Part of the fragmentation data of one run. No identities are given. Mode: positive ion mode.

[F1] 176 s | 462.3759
113.0596 [5%]  131.0848 [6%]  140.1069 [33%]  145.1026 [8%]  157.0995 [9%]  161.1311 [45%]  162.1323 [6%]  165.0917 [39%]  166.0935 [8%]  173.1321 [10%]  180.1023 [6%]  185.1317 [5%]  187.1484 [7%]  199.1078 [7%]  199.1505 [6%]  217.1248 [10%]  229.1259 [5%]  247.1161 [8%]  255.0666 [5%]  255.2125 [34%]  265.1351 [5%]  269.1919 [8%]  273.1704 [5%]  273.2215 [100%]  274.2277 [22%]  287.1971 [15%]  293.1264 [5%]  295.2073 [6%]  373.2690 [5%]  412.3224 [22%]  413.3099 [40%]  414.3118 [9%]  430.3326 [32%]  431.3397 [9%]  443.2819 [9%]  444.2860 [5%]

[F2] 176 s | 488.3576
100.0783 [10%]  107.0839 [15%]  110.0611 [10%]  145.1020 [11%]  147.0808 [8%]  155.1023 [10%]  159.1173 [16%]  160.0826 [8%]  161.1299 [20%]  163.1452 [8%]  165.0891 [14%]  171.1224 [16%]  178.0947 [9%]  179.1233 [10%]  180.1077 [14%]  187.1474 [13%]  196.0991 [10%]  199.1503 [8%]  213.1650 [8%]  249.1725 [8%]  253.1940 [12%]  255.2092 [17%]  271.2032 [100%]  272.2185 [23%]  273.2219 [60%]  381.2790 [25%]  382.2750 [8%]  383.2904 [13%]  410.3089 [31%]  412.3188 [27%]  428.3166 [87%]  429.3280 [26%]  430.3367 [43%]  443.3097 [8%]  472.3444 [72%]  473.3372 [24%]

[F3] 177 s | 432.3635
84.0806 [1%]  112.0750 [22%]  113.0775 [1%]  124.1111 [2%]  140.1061 [1%]  159.1152 [1%]  161.1320 [6%]  255.2101 [3%]  256.2131 [1%]  273.2224 [6%]  274.2253 [1%]  396.3285 [1%]  414.3362 [100%]  415.3399 [28%]  416.3412 [4%]

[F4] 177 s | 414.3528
84.0793 [6%]  107.0493 [8%]  109.1010 [6%]  112.0752 [100%]  113.0784 [15%]  124.1136 [8%]  140.1049 [9%]  147.1158 [8%]  161.1337 [23%]  167.0084 [6%]  169.0150 [5%]  170.0588 [5%]  171.0608 [5%]  173.1313 [14%]  174.0887 [5%]  178.1218 [5%]  208.0397 [12%]  208.0573 [12%]  209.0389 [8%]  209.0685 [8%]  222.0484 [12%]  223.0521 [16%]  240.0588 [11%]  241.0616 [17%]  255.2110 [32%]  273.2195 [27%]  306.0928 [9%]  319.0580 [5%]  337.0825 [9%]  338.0863 [9%]  355.0883 [7%]  380.1252 [10%]  398.2926 [6%]  398.3367 [9%]  399.3371 [6%]  412.3102 [9%]

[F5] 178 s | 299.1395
103.0554 [4%]  105.0694 [14%]  106.0717 [2%]  107.0484 [100%]  108.0505 [7%]  119.0468 [3%]  121.0297 [2%]  121.0636 [7%]  131.0506 [3%]  132.0546 [2%]  133.0638 [69%]  134.0671 [6%]  135.0400 [2%]  144.0577 [6%]  145.0645 [42%]  146.0729 [4%]  147.0806 [2%]  149.0572 [2%]  155.0597 [5%]  159.0825 [6%]  160.0833 [2%]  161.0585 [4%]  169.0635 [3%]  187.0748 [4%]  202.0829 [3%]  207.0804 [2%]  217.1032 [5%]  227.0869 [3%]  231.0850 [2%]  233.0983 [2%]  235.1084 [4%]  245.0941 [11%]  246.1012 [4%]  247.0779 [2%]  248.0842 [8%]  263.1068 [7%]

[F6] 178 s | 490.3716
100.0756 [5%]  107.0863 [9%]  121.0652 [9%]  121.1019 [5%]  133.1023 [6%]  135.0787 [5%]  145.1012 [5%]  147.1165 [9%]  156.1012 [8%]  157.1048 [6%]  159.1183 [7%]  161.0947 [11%]  161.1333 [21%]  173.1341 [7%]  178.1222 [10%]  182.1150 [6%]  201.0549 [5%]  253.1976 [5%]  255.2096 [32%]  256.2201 [8%]  271.2078 [18%]  272.2054 [6%]  273.2217 [70%]  274.2272 [12%]  381.2793 [9%]  383.2993 [18%]  411.3044 [6%]  412.3188 [39%]  413.3244 [13%]  428.3142 [22%]  429.3131 [7%]  430.3318 [100%]  431.3352 [27%]  472.3448 [18%]  473.3483 [6%]  488.3430 [7%]

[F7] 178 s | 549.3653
227.1536 [2%]  285.1594 [1%]  299.1752 [50%]  300.1827 [100%]  301.1862 [20%]  302.1895 [2%]  424.2593 [13%]  425.2665 [21%]  426.2706 [7%]  427.2746 [1%]

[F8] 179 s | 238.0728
102.0433 [19%]  106.0373 [6%]  115.0534 [29%]  116.0500 [13%]  128.0577 [13%]  129.0433 [9%]  129.0668 [5%]  130.0466 [10%]  137.0149 [100%]  138.0197 [9%]  138.9914 [9%]  139.0115 [26%]  140.0247 [13%]  142.0637 [64%]  143.0714 [94%]  144.0754 [10%]  150.0272 [5%]  155.0238 [8%]  160.0776 [10%]  163.0333 [11%]  165.0085 [34%]  166.0093 [7%]  167.0089 [19%]  170.0583 [28%]  178.0420 [23%]  179.0463 [6%]  180.0344 [5%]  206.0425 [14%]  224.0631 [5%]

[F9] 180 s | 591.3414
297.1243 [2%]  299.1392 [34%]  300.1430 [7%]  301.1520 [1%]  406.2119 [3%]  448.2210 [1%]  464.2185 [7%]  465.2224 [4%]  466.2332 [100%]  467.2369 [31%]  468.2426 [6%]

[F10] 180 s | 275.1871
105.0683 [8%]  110.0605 [36%]  122.0949 [11%]  124.0756 [15%]  126.0904 [16%]  132.0784 [9%]  136.0763 [37%]  136.1116 [17%]  137.0789 [10%]  164.0720 [26%]  184.1035 [10%]  196.0994 [18%]  197.1063 [41%]  198.1142 [38%]  199.1194 [9%]  209.1103 [15%]  210.1194 [17%]  211.1225 [31%]  212.1303 [32%]  213.1348 [19%]  218.1082 [8%]  223.1325 [15%]  225.1363 [82%]  226.1451 [68%]  227.1535 [64%]  237.1058 [8%]  238.1476 [8%]  239.1513 [43%]  240.1611 [23%]  241.1697 [100%]  242.1730 [41%]  255.1085 [8%]  255.1785 [12%]  269.1301 [12%]  271.1439 [17%]  272.1491 [13%]

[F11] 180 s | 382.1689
110.0716 [3%]  167.0698 [3%]  182.0491 [100%]  183.0517 [6%]  184.0428 [6%]  191.0366 [3%]  194.0488 [29%]  194.0924 [2%]  195.1497 [2%]  226.0528 [2%]  242.0432 [2%]  246.1433 [2%]  250.1117 [38%]  251.1174 [7%]  277.1256 [3%]  281.0090 [2%]  281.0984 [2%]  294.1427 [2%]

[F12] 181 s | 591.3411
271.1445 [1%]  273.1244 [1%]  299.1391 [45%]  300.1423 [8%]  301.1527 [1%]  406.2121 [3%]  448.2213 [1%]  464.2185 [3%]  465.2257 [2%]  466.2336 [100%]  467.2368 [31%]  468.2408 [5%]

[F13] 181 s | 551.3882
126.0909 [2%]  136.1116 [1%]  166.0859 [2%]  180.1009 [2%]  299.1763 [19%]  300.1835 [41%]  301.1907 [58%]  302.1942 [10%]  303.1725 [1%]  424.2609 [3%]  425.2666 [6%]  426.2755 [100%]  427.2788 [28%]  428.2821 [4%]  549.3434 [7%]

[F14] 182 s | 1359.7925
155.0690 [19%]  173.1328 [17%]  175.1493 [11%]  187.1471 [32%]  189.1650 [16%]  191.1433 [13%]  191.1788 [24%]  199.1474 [14%]  201.1640 [41%]  203.1807 [26%]  221.1190 [10%]  235.1317 [37%]  245.1874 [11%]  247.1687 [18%]  391.3007 [34%]  393.3145 [10%]  409.3136 [22%]  419.2930 [22%]  420.2988 [10%]  435.2904 [29%]  437.3028 [100%]  438.3085 [32%]  439.3172 [25%]  451.2857 [16%]  453.3000 [39%]  454.3037 [15%]  455.3159 [72%]  456.3178 [18%]  465.2990 [13%]  471.3073 [18%]  473.3282 [10%]  481.2921 [45%]  483.3072 [20%]  499.3020 [16%]  500.3071 [10%]  953.6005 [10%]

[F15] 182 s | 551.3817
122.0953 [1%]  126.0908 [3%]  136.1121 [1%]  166.0862 [2%]  180.1014 [2%]  259.1810 [1%]  299.1754 [3%]  300.1833 [8%]  301.1912 [64%]  302.1945 [12%]  303.1743 [1%]  303.1920 [1%]  426.2747 [100%]  427.2779 [28%]  428.2801 [4%]

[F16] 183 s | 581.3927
120.0806 [10%]  133.0646 [5%]  137.0573 [7%]  145.0622 [5%]  180.1045 [11%]  198.0562 [5%]  238.1731 [5%]  257.1553 [11%]  258.1730 [5%]  271.0626 [5%]  285.1619 [12%]  299.1394 [9%]  299.1774 [30%]  300.1844 [67%]  301.1827 [17%]  303.1750 [5%]  306.2081 [5%]  329.1826 [9%]  377.1281 [5%]  394.2134 [15%]  402.1693 [5%]  408.2316 [9%]  409.2385 [5%]  422.2417 [69%]  423.2522 [65%]  424.2585 [100%]  425.2624 [39%]  426.2664 [11%]  454.1923 [5%]  547.3228 [13%]  548.3272 [7%]  549.3438 [52%]  550.3492 [29%]  551.3480 [8%]  579.3258 [6%]  579.3629 [7%]

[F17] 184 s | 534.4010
119.0820 [2%]  121.0639 [3%]  135.0779 [2%]  147.1160 [2%]  161.0961 [5%]  161.1305 [6%]  164.1075 [3%]  165.0916 [7%]  171.1176 [2%]  173.1317 [2%]  178.1224 [6%]  179.1082 [3%]  182.1175 [3%]  187.1472 [2%]  196.1324 [3%]  199.1492 [2%]  255.2099 [5%]  256.2199 [2%]  281.2271 [10%]  282.2291 [3%]  299.2376 [34%]  300.2405 [9%]  317.2484 [23%]  318.2528 [6%]  427.3216 [29%]  428.3225 [8%]  438.3368 [2%]  445.3309 [3%]  456.3469 [35%]  457.3507 [11%]  458.3534 [2%]  474.3581 [100%]  475.3612 [29%]  476.3608 [4%]  516.3688 [15%]  517.3716 [6%]

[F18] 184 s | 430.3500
95.0817 [5%]  107.0845 [12%]  112.0757 [5%]  121.0632 [23%]  133.1031 [6%]  140.1090 [5%]  145.0963 [6%]  147.1113 [7%]  159.1188 [4%]  161.0972 [17%]  161.1309 [40%]  163.1100 [9%]  165.0875 [7%]  173.1360 [10%]  179.1074 [11%]  182.1181 [5%]  196.1366 [6%]  199.1498 [5%]  203.1417 [4%]  213.1663 [6%]  252.1263 [4%]  254.1985 [6%]  255.2120 [37%]  256.2178 [5%]  271.2071 [9%]  273.2219 [100%]  274.2251 [23%]  289.2096 [5%]  299.1431 [6%]  383.2939 [53%]  384.2950 [14%]  412.3115 [8%]  413.3178 [7%]  414.2945 [6%]  414.3397 [31%]  415.3364 [9%]

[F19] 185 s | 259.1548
93.0558 [12%]  94.0643 [10%]  122.0558 [23%]  141.0687 [11%]  144.0810 [18%]  156.0877 [9%]  158.0914 [9%]  159.0956 [16%]  160.1095 [10%]  170.0638 [9%]  171.1072 [9%]  173.0744 [8%]  173.1057 [17%]  174.1137 [35%]  175.0983 [14%]  175.1207 [19%]  185.0797 [14%]  187.0900 [23%]  187.1242 [15%]  188.1305 [44%]  189.1023 [31%]  199.0988 [18%]  201.0677 [10%]  201.1052 [24%]  203.1138 [24%]  203.1537 [20%]  214.1225 [23%]  215.0746 [16%]  215.1202 [17%]  216.0823 [11%]  216.1258 [32%]  229.0982 [11%]  230.1025 [20%]  231.1488 [100%]  232.1522 [19%]  244.1186 [11%]

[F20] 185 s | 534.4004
121.0637 [6%]  133.1016 [2%]  135.0797 [3%]  147.0797 [2%]  147.1165 [8%]  156.1019 [5%]  161.0963 [8%]  161.1319 [6%]  164.1070 [4%]  165.0914 [5%]  171.1194 [2%]  173.1293 [3%]  177.1301 [2%]  178.1232 [7%]  182.1167 [4%]  185.1292 [2%]  191.1471 [2%]  196.1303 [2%]  255.2096 [9%]  281.2252 [12%]  282.2301 [3%]  299.2372 [37%]  300.2430 [7%]  317.2474 [22%]  318.2523 [6%]  427.3214 [26%]  428.3232 [6%]  438.3372 [3%]  445.3304 [4%]  456.3477 [28%]  457.3483 [11%]  474.3584 [100%]  475.3624 [31%]  476.3626 [6%]  516.3698 [17%]  517.3702 [7%]

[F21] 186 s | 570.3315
97.0496 [3%]  100.0731 [3%]  121.1015 [4%]  135.0808 [3%]  147.1132 [4%]  150.1009 [3%]  161.1319 [17%]  162.1340 [3%]  165.0944 [5%]  173.1217 [4%]  178.1274 [5%]  182.1140 [3%]  196.1310 [5%]  203.0706 [3%]  233.1410 [4%]  245.0445 [3%]  255.2062 [13%]  273.2215 [48%]  274.2262 [19%]  275.2341 [4%]  314.1762 [3%]  383.2936 [31%]  384.2968 [5%]  412.3199 [34%]  413.3213 [14%]  430.3313 [100%]  431.3362 [23%]  432.3169 [3%]  472.3437 [13%]  473.3469 [8%]  490.3516 [54%]  491.3534 [16%]  510.2870 [20%]  511.2980 [5%]  552.2991 [7%]  568.2140 [3%]

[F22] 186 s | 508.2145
107.0865 [7%]  115.0852 [5%]  117.0690 [5%]  126.0874 [5%]  133.0647 [65%]  134.0679 [11%]  147.1158 [8%]  151.0750 [5%]  153.0533 [8%]  161.1291 [5%]  165.0555 [100%]  166.0557 [9%]  171.1036 [5%]  173.1370 [5%]  180.1010 [11%]  187.1480 [6%]  188.0705 [9%]  189.1664 [5%]  191.0510 [5%]  211.1471 [5%]  213.1609 [5%]  216.0646 [6%]  224.1006 [5%]  232.0948 [8%]  253.1544 [5%]  259.2113 [5%]  273.2254 [5%]  285.1130 [96%]  286.1194 [12%]  289.2256 [5%]  303.1236 [38%]  304.1277 [8%]  343.1322 [5%]  385.1544 [5%]  446.3213 [9%]  508.2075 [5%]

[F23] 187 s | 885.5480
109.1010 [6%]  126.0571 [7%]  137.0589 [12%]  155.0686 [20%]  159.1138 [7%]  173.0804 [7%]  180.1011 [40%]  213.1128 [7%]  247.1073 [6%]  283.1411 [10%]  300.1299 [8%]  343.1661 [22%]  344.1702 [17%]  355.1264 [7%]  375.1786 [7%]  456.2529 [28%]  457.2470 [7%]  466.2365 [11%]  467.2431 [7%]  468.2502 [100%]  469.2545 [42%]  470.2519 [7%]  509.1792 [8%]  513.3162 [7%]  581.3365 [25%]  591.3251 [11%]  593.2529 [7%]  593.3326 [88%]  594.3332 [45%]  595.3486 [11%]  635.3339 [12%]  760.4272 [85%]  761.4319 [39%]  762.4332 [10%]  883.4160 [7%]  883.4937 [20%]

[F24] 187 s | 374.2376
103.0416 [3%]  157.1032 [2%]  160.0757 [3%]  168.1237 [3%]  171.1194 [3%]  206.0879 [6%]  207.0914 [4%]  219.0959 [3%]  220.1005 [15%]  221.1061 [32%]  222.1123 [5%]  235.1233 [42%]  236.1286 [5%]  247.9309 [2%]  249.1386 [52%]  250.1177 [8%]  250.1467 [100%]  251.1525 [21%]  252.1523 [3%]  260.0482 [3%]  269.9375 [4%]  311.9562 [3%]  355.9538 [2%]

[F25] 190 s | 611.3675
86.0952 [3%]  91.0554 [2%]  108.0816 [5%]  126.0917 [2%]  148.0730 [2%]  150.0908 [32%]  166.0860 [10%]  168.1009 [100%]  169.1033 [12%]  170.1097 [5%]  180.1024 [11%]  187.0747 [2%]  192.0968 [2%]  194.0777 [8%]  195.0978 [2%]  233.1043 [2%]  233.1645 [8%]  244.0974 [2%]  259.1409 [3%]  273.1608 [3%]  275.1762 [46%]  276.1759 [18%]  291.1682 [3%]  293.1863 [84%]  294.1918 [15%]  299.1316 [2%]  319.1669 [5%]  321.1336 [2%]  329.1165 [2%]  337.1775 [3%]  357.1583 [2%]  470.2660 [2%]  484.2470 [2%]  581.2769 [2%]  609.3297 [2%]  611.3762 [2%]

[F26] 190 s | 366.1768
110.0736 [3%]  119.0857 [2%]  123.0398 [3%]  134.0504 [4%]  144.0739 [2%]  145.0244 [2%]  150.0057 [2%]  151.0731 [2%]  152.0574 [4%]  182.0498 [100%]  183.0521 [6%]  184.0474 [6%]  194.0500 [21%]  195.0558 [2%]  196.0460 [3%]  250.1119 [42%]  251.1172 [3%]  252.1179 [2%]  261.0851 [2%]  275.1523 [2%]  337.2011 [2%]  347.1337 [2%]

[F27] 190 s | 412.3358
91.0535 [26%]  110.0763 [31%]  112.0762 [53%]  121.0995 [36%]  124.1145 [31%]  136.0956 [24%]  148.0727 [25%]  161.1285 [67%]  164.0740 [27%]  185.1313 [39%]  200.0485 [24%]  209.0721 [29%]  213.1667 [29%]  236.1131 [26%]  255.2119 [47%]  271.1377 [40%]  271.2028 [43%]  293.1818 [26%]  299.2023 [29%]  303.1390 [38%]  371.1449 [26%]  394.3253 [26%]  396.3423 [33%]  410.2975 [100%]

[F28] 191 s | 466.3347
107.0848 [9%]  131.0838 [9%]  135.1156 [9%]  145.0999 [15%]  147.1156 [14%]  158.0821 [23%]  159.1159 [16%]  161.1328 [8%]  171.1155 [15%]  183.1165 [9%]  185.1317 [14%]  197.1342 [9%]  199.1489 [29%]  201.1594 [8%]  209.1326 [43%]  210.1387 [9%]  211.1485 [15%]  213.1630 [41%]  215.1794 [8%]  223.1493 [9%]  225.1649 [16%]  227.1427 [37%]  227.1787 [16%]  229.1615 [9%]  241.1960 [15%]  255.1714 [8%]  265.1920 [8%]  293.2268 [9%]  295.2054 [10%]  295.2405 [10%]  319.2407 [56%]  320.2440 [10%]  337.2528 [82%]  338.2563 [23%]  412.2855 [100%]  413.2874 [31%]

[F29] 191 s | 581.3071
133.0642 [18%]  136.1109 [15%]  137.1197 [3%]  139.0398 [7%]  151.0388 [31%]  152.0404 [4%]  165.0858 [3%]  168.1018 [12%]  180.1012 [8%]  255.1501 [21%]  256.1523 [3%]  259.1872 [8%]  269.1349 [3%]  271.0971 [46%]  271.1528 [4%]  272.1007 [9%]  289.1046 [15%]  293.1871 [5%]  315.1714 [8%]  329.1856 [56%]  330.1913 [12%]  331.1915 [3%]  404.2398 [3%]  422.2438 [100%]  423.2436 [25%]  424.2533 [9%]  440.2574 [3%]  454.2733 [5%]  455.2767 [20%]  456.2792 [9%]  538.2537 [9%]  547.3300 [22%]  548.3197 [7%]  549.3303 [4%]  579.2462 [10%]  579.3276 [5%]

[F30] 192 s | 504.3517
100.0406 [4%]  109.0980 [3%]  114.0513 [6%]  147.1178 [6%]  149.1009 [4%]  151.0717 [5%]  161.1321 [23%]  162.1342 [4%]  163.1134 [4%]  164.1069 [3%]  170.0847 [3%]  173.1311 [3%]  179.0683 [17%]  192.1022 [7%]  193.0854 [8%]  196.0952 [8%]  210.1130 [8%]  213.1646 [5%]  215.1429 [3%]  255.2109 [35%]  256.2187 [6%]  271.2016 [3%]  273.2216 [100%]  274.2251 [21%]  345.2828 [6%]  357.2784 [4%]  358.2907 [3%]  383.2997 [6%]  415.2853 [13%]  426.2998 [15%]  427.2982 [4%]  444.3108 [70%]  445.3169 [23%]  486.2664 [4%]  486.3217 [14%]  487.3292 [4%]

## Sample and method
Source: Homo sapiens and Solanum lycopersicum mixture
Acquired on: maXis
Sample: material: mixture of human serum (NIST SRM 1950), human fecal extracts and tomato seedling extract; serum percent: 0; extract: 70/30 methanol/water, SPE Oasis HLB
Data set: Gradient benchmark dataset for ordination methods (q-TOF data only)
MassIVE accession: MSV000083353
